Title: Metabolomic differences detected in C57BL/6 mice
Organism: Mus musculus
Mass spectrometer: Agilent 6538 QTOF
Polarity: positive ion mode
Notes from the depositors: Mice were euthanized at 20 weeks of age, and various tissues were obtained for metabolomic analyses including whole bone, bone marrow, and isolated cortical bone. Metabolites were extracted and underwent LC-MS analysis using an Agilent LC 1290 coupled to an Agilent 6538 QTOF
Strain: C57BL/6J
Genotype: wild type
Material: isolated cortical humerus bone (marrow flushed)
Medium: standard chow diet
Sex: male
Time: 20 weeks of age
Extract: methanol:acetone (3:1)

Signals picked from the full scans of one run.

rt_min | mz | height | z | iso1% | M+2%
4.97 | 453.164 | 2.7e3 | - | - | -
4.97 | 387.044 | 2.1e3 | - | - | -
5.00 | 210.043 | 6.7e3 | - | - | -
5.00 | 242.153 | 5.0e3 | - | - | -
5.00 | 681.141 | 2.5e3 | - | - | -
5.00 | 365.060 | 2.2e3 | - | - | -
5.00 | 441.119 | 1.8e3 | - | - | -
5.02 | 464.278 | 3.6e3 | - | - | -
5.02 | 480.254 | 3.5e3 | - | - | -
5.02 | 382.276 | 2.9e3 | - | - | -
5.04 | 326.210 | 9.1e3 | - | - | -
5.04 | 142.082 | 8.2e3 | - | - | -
5.04 | 149.055 | 8.2e3 | - | - | -
5.04 | 226.037 | 7.6e3 | - | - | -
5.04 | 109.063 | 5.7e3 | - | - | -
5.04 | 420.254 | 5.1e3 | - | - | -
5.04 | 187.102 | 3.8e3 | - | - | -
5.04 | 242.012 | 3.6e3 | - | - | -
5.04 | 775.415 | 1.8e3 | - | - | -
5.06 | 213.119 | 8.7e3 | - | - | -
5.06 | 370.235 | 6.2e3 | 1 | 41 | -
5.06 | 414.266 | 5.6e3 | 1 | 45 | -
5.06 | 712.462 | 3.1e3 | - | - | -
5.06 | 541.340 | 2.9e3 | - | - | -
5.06 | 699.397 | 2.7e3 | - | - | -
5.06 | 418.225 | 2.0e3 | - | - | -
5.09 | 277.135 | 8.2e3 | - | - | -
5.09 | 206.095 | 6.0e3 | - | - | -
5.09 | 376.970 | 5.6e3 | - | - | -
5.09 | 240.241 | 4.7e3 | - | - | -
5.09 | 247.157 | 2.9e3 | - | - | -
5.09 | 662.339 | 2.9e3 | - | - | -
5.09 | 777.382 | 2.8e3 | - | - | -
5.09 | 181.128 | 2.8e3 | - | - | -
5.09 | 634.314 | 2.7e3 | - | - | -
5.09 | 478.222 | 2.3e3 | - | - | -
5.09 | 216.094 | 2.2e3 | - | - | -
5.11 | 143.078 | 8.5e3 | - | - | -
5.11 | 383.031 | 8.0e3 | - | - | -
5.11 | 690.412 | 7.8e3 | 1 | 49 | -
